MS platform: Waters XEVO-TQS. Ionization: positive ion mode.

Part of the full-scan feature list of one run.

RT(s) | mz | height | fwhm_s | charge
922 | 721.094 | 1.3e7 | 13 | -
922 | 721.222 | 1.3e7 | 13 | -
922 | 721.286 | 1.3e7 | 13 | -
922 | 720.966 | 1.2e7 | 13 | -
922 | 458.033 | 1.1e7 | 16 | -
922 | 181.915 | 1.1e7 | 9 | -
922 | 182.043 | 1.1e7 | 16 | -
922 | 720.838 | 1.0e7 | 16 | -
922 | 458.097 | 1.0e7 | 16 | -
922 | 182.235 | 1.0e7 | 25 | -
922 | 721.414 | 9.6e6 | 13 | -
922 | 458.225 | 9.5e6 | 16 | -
922 | 458.289 | 9.5e6 | 16 | -
922 | 458.353 | 9.4e6 | 16 | -
922 | 458.161 | 9.4e6 | 16 | -
922 | 721.542 | 9.1e6 | 9 | -
922 | 721.478 | 9.1e6 | 13 | -
922 | 720.774 | 8.9e6 | 13 | -
922 | 458.417 | 8.7e6 | 16 | -
922 | 458.481 | 8.5e6 | 16 | -
922 | 457.969 | 8.5e6 | 16 | -
922 | 181.979 | 7.8e6 | 13 | -
922 | 722.246 | 7.7e6 | 13 | -
922 | 457.905 | 7.4e6 | 16 | -
922 | 721.926 | 7.4e6 | 13 | -
922 | 457.841 | 7.3e6 | 13 | -
922 | 721.862 | 7.3e6 | 9 | -
922 | 722.310 | 7.0e6 | 16 | -
922 | 722.182 | 6.7e6 | 13 | -
922 | 458.545 | 6.7e6 | 16 | -
922 | 721.606 | 6.5e6 | 13 | -
922 | 722.438 | 6.2e6 | 9 | -
922 | 722.374 | 6.1e6 | 13 | -
928 | 514.165 | 7.5e6 | 19 | -
928 | 514.037 | 6.6e6 | 22 | -
931 | 514.357 | 7.8e6 | 19 | -
931 | 514.101 | 7.4e6 | 16 | -
931 | 514.229 | 6.7e6 | 19 | -
931 | 514.293 | 6.5e6 | 19 | -
931 | 514.485 | 6.1e6 | 16 | -
931 | 513.973 | 6.0e6 | 16 | -
982 | 810.317 | 6.6e6 | 19 | -
982 | 810.509 | 6.4e6 | 16 | -
985 | 824.334 | 7.5e6 | 32 | -
985 | 824.398 | 6.5e6 | 25 | -
985 | 824.270 | 6.0e6 | 25 | -
988 | 824.462 | 7.2e6 | 19 | -
988 | 824.206 | 6.5e6 | 28 | -
988 | 336.871 | 6.4e6 | 269 | -
988 | 336.935 | 6.4e6 | 177 | -
988 | 824.142 | 6.0e6 | 19 | -
991 | 337.063 | 7.3e6 | 79 | -
991 | 337.127 | 6.9e6 | 174 | -
991 | 336.807 | 6.3e6 | 149 | -
991 | 337.191 | 6.0e6 | 206 | -
995 | 117.973 | 6.2e6 | 51 | -
998 | 336.999 | 6.8e6 | 259 | -
1010 | 180.634 | 6.6e6 | 142 | -
1086 | 136.791 | 9.7e6 | 196 | -
1089 | 131.991 | 9.2e6 | 256 | -
1089 | 304.036 | 6.0e6 | 282 | -
1102 | 278.690 | 7.1e6 | 304 | -
1105 | 124.822 | 8.5e6 | 307 | -
1105 | 135.447 | 6.6e6 | 133 | -
1108 | 246.816 | 6.4e6 | 218 | -
1112 | 247.008 | 6.0e6 | 329 | -
1115 | 136.983 | 9.1e6 | 180 | -
1115 | 136.663 | 8.5e6 | 231 | -
1118 | 135.511 | 3.1e7 | 190 | -
1118 | 137.047 | 9.2e6 | 183 | -
1118 | 279.138 | 8.1e6 | 424 | -
1121 | 136.215 | 7.6e7 | 209 | -
1121 | 135.575 | 5.1e7 | 187 | -
1121 | 125.014 | 9.9e6 | 418 | -
1124 | 136.087 | 9.6e7 | 190 | -
1124 | 135.959 | 9.3e7 | 187 | -
1124 | 135.831 | 9.1e7 | 190 | -
1124 | 136.023 | 8.9e7 | 190 | -
1124 | 136.151 | 8.8e7 | 187 | -
1124 | 135.767 | 8.6e7 | 199 | -
1124 | 135.703 | 8.0e7 | 193 | -
1124 | 136.279 | 5.3e7 | 196 | -
1124 | 136.407 | 1.5e7 | 165 | -
1124 | 136.727 | 9.0e6 | 161 | -
1124 | 137.239 | 8.4e6 | 168 | -
1127 | 136.343 | 3.0e7 | 190 | -
1127 | 137.111 | 8.4e6 | 221 | -
1127 | 136.599 | 6.8e6 | 174 | -
1131 | 149.144 | 6.0e6 | 25 | -
1134 | 279.266 | 6.1e6 | 215 | -
1137 | 132.311 | 9.8e6 | 174 | -
1137 | 274.658 | 7.1e6 | 231 | -
1140 | 136.919 | 1.0e7 | 187 | -
1143 | 135.895 | 9.0e7 | 190 | -
1143 | 135.639 | 6.7e7 | 206 | -
1143 | 137.175 | 9.7e6 | 165 | -
1143 | 275.042 | 8.2e6 | 332 | -
1143 | 274.978 | 8.2e6 | 310 | -
1143 | 346.216 | 6.8e6 | 335 | -
1146 | 132.247 | 9.7e6 | 253 | -
1146 | 124.694 | 7.6e6 | 339 | -
1146 | 125.270 | 7.4e6 | 240 | -
1146 | 124.758 | 7.4e6 | 376 | -
1150 | 132.055 | 1.1e7 | 237 | -
1150 | 346.152 | 8.4e6 | 380 | -
1150 | 131.671 | 7.1e6 | 237 | -
1153 | 131.927 | 1.1e7 | 212 | -
1156 | 131.799 | 9.8e6 | 275 | -
1156 | 125.078 | 9.2e6 | 424 | -
1156 | 131.735 | 8.1e6 | 225 | -
1156 | 155.224 | 6.7e6 | 212 | -
1159 | 345.768 | 8.2e6 | 456 | -
1162 | 150.232 | 1.2e7 | 310 | -
1165 | 226.014 | 1.8e7 | 348 | -
1165 | 132.183 | 1.0e7 | 282 | -
1165 | 124.950 | 1.0e7 | 370 | -
1165 | 303.972 | 6.3e6 | 285 | -
1169 | 132.119 | 1.0e7 | 256 | -
1169 | 131.863 | 9.6e6 | 269 | -
1169 | 242.719 | 7.9e6 | 272 | -
1169 | 274.722 | 6.9e6 | 253 | -
1169 | 345.576 | 6.4e6 | 320 | -
1172 | 150.040 | 1.6e7 | 269 | -
1172 | 226.334 | 8.7e6 | 282 | -
1172 | 278.946 | 8.7e6 | 358 | -
1172 | 278.818 | 7.3e6 | 395 | -
1175 | 136.855 | 1.0e7 | 196 | -
1175 | 338.279 | 7.9e6 | 82 | -
1175 | 242.655 | 7.5e6 | 225 | -
1175 | 338.087 | 7.1e6 | 70 | -
1178 | 123.926 | 1.7e7 | 446 | -
1178 | 150.168 | 1.4e7 | 307 | -
1178 | 149.720 | 1.2e7 | 345 | -
1178 | 338.023 | 8.9e6 | 66 | -
1178 | 243.103 | 8.0e6 | 282 | -
1178 | 338.215 | 7.9e6 | 73 | -
1178 | 278.882 | 7.7e6 | 440 | -
1178 | 337.767 | 7.0e6 | 60 | -
1178 | 337.895 | 6.5e6 | 60 | -
1181 | 125.142 | 1.0e7 | 370 | -
1181 | 125.206 | 9.8e6 | 149 | -
1181 | 131.607 | 6.3e6 | 206 | -
1181 | 303.844 | 6.2e6 | 231 | -
1181 | 275.234 | 6.1e6 | 190 | -
1184 | 279.074 | 7.2e6 | 342 | -
1184 | 346.280 | 6.2e6 | 250 | -
1188 | 124.886 | 9.5e6 | 345 | -
1191 | 149.976 | 1.5e7 | 291 | -
1191 | 149.912 | 1.4e7 | 294 | -
1191 | 150.104 | 1.4e7 | 282 | -
1191 | 225.502 | 8.0e6 | 139 | -
1191 | 337.127 | 6.3e6 | 22 | -
1194 | 242.847 | 8.3e6 | 345 | -
1194 | 275.170 | 7.5e6 | 307 | -
1194 | 150.360 | 7.3e6 | 212 | -
1194 | 126.166 | 6.8e6 | 114 | -
1197 | 242.911 | 8.5e6 | 339 | -
1197 | 275.106 | 7.8e6 | 272 | -
1200 | 124.246 | 1.6e7 | 414 | -
1200 | 243.039 | 8.8e6 | 348 | -
1200 | 338.343 | 6.1e6 | 60 | -
1203 | 149.592 | 9.8e6 | 294 | -
1203 | 338.151 | 9.4e6 | 60 | -
1203 | 337.959 | 7.8e6 | 63 | -
1203 | 338.407 | 6.7e6 | 57 | -
1203 | 210.013 | 6.2e6 | 73 | -
1207 | 246.880 | 6.3e6 | 304 | -
1210 | 124.054 | 2.0e7 | 418 | -
1210 | 149.784 | 1.4e7 | 320 | -
1210 | 124.310 | 1.2e7 | 421 | -
1210 | 124.374 | 6.6e6 | 221 | -
1216 | 149.848 | 1.5e7 | 272 | -
1216 | 274.850 | 8.1e6 | 310 | -
1222 | 123.862 | 1.7e7 | 427 | -
1222 | 278.754 | 8.0e6 | 380 | -
1222 | 274.786 | 7.5e6 | 310 | -
1222 | 209.949 | 6.2e6 | 190 | -
1226 | 242.975 | 8.9e6 | 370 | -
1229 | 150.296 | 1.0e7 | 329 | -
1229 | 123.542 | 8.4e6 | 218 | -
1229 | 242.783 | 7.8e6 | 310 | -
1232 | 243.231 | 8.8e6 | 259 | -
1238 | 243.167 | 9.2e6 | 304 | -
1241 | 274.914 | 7.3e6 | 348 | -
1244 | 279.202 | 6.2e6 | 326 | -
1251 | 207.069 | 6.6e6 | 25 | -
1263 | 122.198 | 9.9e6 | 294 | -
1267 | 121.622 | 8.3e6 | 212 | -
1270 | 311.525 | 8.9e6 | 310 | -
1270 | 165.849 | 7.5e6 | 326 | -
1270 | 165.593 | 6.9e6 | 127 | -
1273 | 122.262 | 7.9e6 | 304 | -
1273 | 242.591 | 6.2e6 | 73 | -
1276 | 212.061 | 6.2e6 | 76 | -
1279 | 279.010 | 8.0e6 | 370 | -
1279 | 121.686 | 7.5e6 | 345 | -
1282 | 102.228 | 6.6e6 | 25 | -
1292 | 146.008 | 9.3e6 | 269 | -
1292 | 165.913 | 7.0e6 | 358 | -
1292 | 146.200 | 7.0e6 | 304 | -
1295 | 121.750 | 8.7e6 | 294 | -
1295 | 90.259 | 6.8e6 | 28 | -
1298 | 185.179 | 7.7e6 | 85 | -
1298 | 186.907 | 6.0e6 | 47 | -
1305 | 123.542 | 7.2e6 | 38 | -
1305 | 208.925 | 6.1e6 | 22 | -
1311 | 202.716 | 6.5e6 | 25 | -
1311 | 166.169 | 6.4e6 | 357 | -
1311 | 125.270 | 6.0e6 | 28 | -
1314 | 90.323 | 6.4e6 | 32 | -
1314 | 154.584 | 6.2e6 | 180 | -
1317 | 146.136 | 8.9e6 | 294 | -
1320 | 90.515 | 9.6e6 | 187 | -
1320 | 101.716 | 8.4e6 | 218 | -
1320 | 101.652 | 8.4e6 | 190 | -
1320 | 145.752 | 7.7e6 | 361 | -
1324 | 145.688 | 7.9e6 | 329 | -
1324 | 166.105 | 7.6e6 | 414 | -
1327 | 81.299 | 2.1e7 | 158 | -
1327 | 333.159 | 6.9e6 | 35 | -
1327 | 121.622 | 6.8e6 | 35 | -
1330 | 101.780 | 9.1e6 | 221 | -
1330 | 184.667 | 8.4e6 | 108 | -
1333 | 90.579 | 9.0e6 | 199 | -
1333 | 165.209 | 7.1e6 | 313 | -
1336 | 90.771 | 7.6e6 | 70 | -
1336 | 216.733 | 6.3e6 | 66 | -
1339 | 201.308 | 7.5e6 | 28 | -
1339 | 359.977 | 7.1e6 | 35 | -
1339 | 143.063 | 6.3e6 | 133 | -
1343 | 81.106 | 1.5e7 | 180 | -
1343 | 145.816 | 8.6e6 | 316 | -
1343 | 102.292 | 7.3e6 | 35 | -
1343 | 203.868 | 7.0e6 | 76 | -
1343 | 246.944 | 6.5e6 | 282 | -
1346 | 90.707 | 7.6e6 | 174 | -
1349 | 102.164 | 1.0e7 | 212 | -
1349 | 344.744 | 7.8e6 | 165 | -
1349 | 181.595 | 7.1e6 | 130 | -
1349 | 142.999 | 6.6e6 | 25 | -
1352 | 81.171 | 1.6e7 | 180 | -
1352 | 145.304 | 6.7e6 | 212 | -
1352 | 142.679 | 6.3e6 | 13 | -
1352 | 155.224 | 6.3e6 | 25 | -
1355 | 81.491 | 1.9e7 | 165 | -
1355 | 90.643 | 9.2e6 | 196 | -
1355 | 228.766 | 6.6e6 | 79 | -
1358 | 81.683 | 1.9e7 | 165 | -
1358 | 81.427 | 1.7e7 | 184 | -
1358 | 81.234 | 1.6e7 | 180 | -
1358 | 90.323 | 7.3e6 | 120 | -
1358 | 203.676 | 6.3e6 | 44 | -
1358 | 90.131 | 6.2e6 | 38 | -
1362 | 81.619 | 2.0e7 | 184 | -
1362 | 102.100 | 1.1e7 | 187 | -
1362 | 216.861 | 7.2e6 | 259 | -
1362 | 368.682 | 6.4e6 | 108 | -
1362 | 368.425 | 6.4e6 | 161 | -
1365 | 217.117 | 6.8e6 | 190 | -
1365 | 216.669 | 6.2e6 | 47 | -
1368 | 81.555 | 1.9e7 | 180 | -
1368 | 81.747 | 1.5e7 | 180 | -
1368 | 81.811 | 1.0e7 | 199 | -
1368 | 101.844 | 8.6e6 | 202 | -
1368 | 90.195 | 8.1e6 | 120 | -
1368 | 368.874 | 7.5e6 | 183 | -
1368 | 203.740 | 7.1e6 | 60 | -
1368 | 98.260 | 6.2e6 | 60 | -
1368 | 101.588 | 6.1e6 | 25 | -
1371 | 81.042 | 1.2e7 | 174 | -
1371 | 147.224 | 7.6e6 | 196 | -
1371 | 90.259 | 7.2e6 | 127 | -
1371 | 216.989 | 7.2e6 | 221 | -
1371 | 247.072 | 6.5e6 | 22 | -
1371 | 369.002 | 6.0e6 | 89 | -
1374 | 90.387 | 8.6e6 | 165 | -
1377 | 81.363 | 1.8e7 | 196 | -
1377 | 144.152 | 6.2e6 | 22 | -
1381 | 204.124 | 6.2e6 | 104 | -
1384 | 154.648 | 8.5e6 | 367 | -
1384 | 165.657 | 7.1e6 | 22 | -
1384 | 344.872 | 6.8e6 | 152 | -
1384 | 216.797 | 6.4e6 | 231 | -
1384 | 369.066 | 6.1e6 | 44 | -
1390 | 145.624 | 7.6e6 | 70 | -
1390 | 344.808 | 7.4e6 | 114 | -
1390 | 216.925 | 7.2e6 | 288 | -
1390 | 344.552 | 6.8e6 | 22 | -
1390 | 360.169 | 6.0e6 | 44 | -
1393 | 101.972 | 1.1e7 | 177 | -
1393 | 164.633 | 8.0e6 | 256 | -
1393 | 368.746 | 7.0e6 | 168 | -
1393 | 217.181 | 6.4e6 | 32 | -
1393 | 184.603 | 6.2e6 | 28 | -
1396 | 102.228 | 1.1e7 | 136 | -
1396 | 101.908 | 1.0e7 | 168 | -
1396 | 253.152 | 6.6e6 | 66 | -
1396 | 216.605 | 6.5e6 | 22 | -
1400 | 185.179 | 6.8e6 | 152 | -
1400 | 124.950 | 6.3e6 | 28 | -
1403 | 368.617 | 8.0e6 | 146 | -
1403 | 344.616 | 6.9e6 | 104 | -
1403 | 242.719 | 6.2e6 | 35 | -
1403 | 160.217 | 6.0e6 | 22 | -
1403 | 154.584 | 6.0e6 | 101 | -
1406 | 186.587 | 6.5e6 | 41 | -
1409 | 226.334 | 6.5e6 | 47 | -
1412 | 101.588 | 6.4e6 | 32 | -
1415 | 90.451 | 8.4e6 | 177 | -
1415 | 125.142 | 6.6e6 | 19 | -
1419 | 228.958 | 6.6e6 | 142 | -
1419 | 368.810 | 6.5e6 | 149 | -
1419 | 333.159 | 6.4e6 | 25 | -
1422 | 217.053 | 7.1e6 | 221 | -
1431 | 242.911 | 6.6e6 | 28 | -
1444 | 369.002 | 6.1e6 | 28 | -
1450 | 158.937 | 6.5e6 | 63 | -
1466 | 142.679 | 6.5e6 | 79 | -
